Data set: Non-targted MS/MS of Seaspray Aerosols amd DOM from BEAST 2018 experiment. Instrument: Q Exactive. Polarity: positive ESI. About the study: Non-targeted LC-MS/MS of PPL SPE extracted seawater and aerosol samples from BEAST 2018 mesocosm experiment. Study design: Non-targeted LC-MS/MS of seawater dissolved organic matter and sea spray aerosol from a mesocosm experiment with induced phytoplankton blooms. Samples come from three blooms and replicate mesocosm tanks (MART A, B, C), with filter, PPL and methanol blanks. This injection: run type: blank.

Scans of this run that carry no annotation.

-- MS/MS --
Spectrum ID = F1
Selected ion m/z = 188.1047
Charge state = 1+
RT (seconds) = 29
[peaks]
164.991 100, 165.008 70, 123.964 66, 121.965 37, 123.981 34, 188.105 31,
147.079 26, 146.997 26, 105.971 10, 147.066 9, 122.960 9, 105.953 8,
106.052 6, 161.081 6, 103.955 6, 175.003 5, 148.073 5, 146.980 4

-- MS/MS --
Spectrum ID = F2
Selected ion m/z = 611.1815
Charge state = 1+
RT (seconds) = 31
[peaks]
356.068 100, 91.057 82, 355.068 71, 285.008 48, 239.093 46, 299.060 37,
286.008 36, 300.060 34, 167.054 31, 240.094 27, 419.993 16, 374.079 12,
149.044 10, 221.083 10, 268.977 9, 418.993 9, 373.078 8, 345.975 8,
168.054 8, 92.056 8, 303.018 8, 344.974 7

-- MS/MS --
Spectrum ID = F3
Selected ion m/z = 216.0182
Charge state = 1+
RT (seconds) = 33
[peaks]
193.002 100, 216.018 20, 162.992 11, 148.976 11, 160.976 6

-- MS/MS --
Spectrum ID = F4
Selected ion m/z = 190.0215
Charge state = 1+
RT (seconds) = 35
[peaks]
167.006 100, 148.995 36, 125.979 23, 123.964 17, 190.022 15, 121.965 8,
177.001 8, 149.081 6

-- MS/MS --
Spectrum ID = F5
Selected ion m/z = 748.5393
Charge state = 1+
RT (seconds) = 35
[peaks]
705.496 100, 327.076 48, 579.358 39, 453.217 34, 85.101 10

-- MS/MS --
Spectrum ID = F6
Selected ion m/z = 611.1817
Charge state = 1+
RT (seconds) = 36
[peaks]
356.068 100, 91.057 80, 355.068 67, 285.008 49, 239.094 48, 286.008 38,
299.060 37, 300.061 33, 167.054 28, 240.094 28, 374.079 16, 419.994 15,
221.083 10, 149.044 10, 268.977 10, 418.993 10, 373.078 9, 344.974 8,
114.073 8, 168.055 7, 345.974 7, 269.977 7

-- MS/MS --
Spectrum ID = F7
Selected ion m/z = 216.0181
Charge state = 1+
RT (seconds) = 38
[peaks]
193.002 100, 216.018 20, 193.021 14, 148.976 10, 162.992 9, 160.976 6

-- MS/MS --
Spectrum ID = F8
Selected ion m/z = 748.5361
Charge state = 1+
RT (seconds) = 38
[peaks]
705.497 100, 327.076 58, 579.356 41, 453.216 31, 85.101 12

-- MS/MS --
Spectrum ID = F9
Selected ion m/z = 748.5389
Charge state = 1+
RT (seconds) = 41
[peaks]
705.496 100, 327.076 57, 579.356 43, 453.216 36, 85.101 9

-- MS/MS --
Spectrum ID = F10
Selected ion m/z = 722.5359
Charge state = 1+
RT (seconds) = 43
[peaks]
705.895 100, 706.134 81, 654.690 70, 713.244 55, 699.720 55, 710.728 47,
702.815 42, 711.395 39, 691.530 39, 712.085 39, 699.382 38, 716.985 37,
705.498 36, 696.386 35, 226.951 35, 688.531 31, 90.976 31, 694.386 31,
688.243 30, 713.394 30, 694.603 27, 688.634 26

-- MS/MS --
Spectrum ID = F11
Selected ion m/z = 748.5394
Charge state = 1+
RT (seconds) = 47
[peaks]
705.497 100, 327.076 54, 579.357 41, 453.216 34, 85.101 10

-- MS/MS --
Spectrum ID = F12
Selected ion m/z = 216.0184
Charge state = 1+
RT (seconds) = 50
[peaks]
193.002 100, 216.018 19, 148.976 10, 175.096 10, 162.992 8, 160.977 5,
130.966 4, 174.992 4
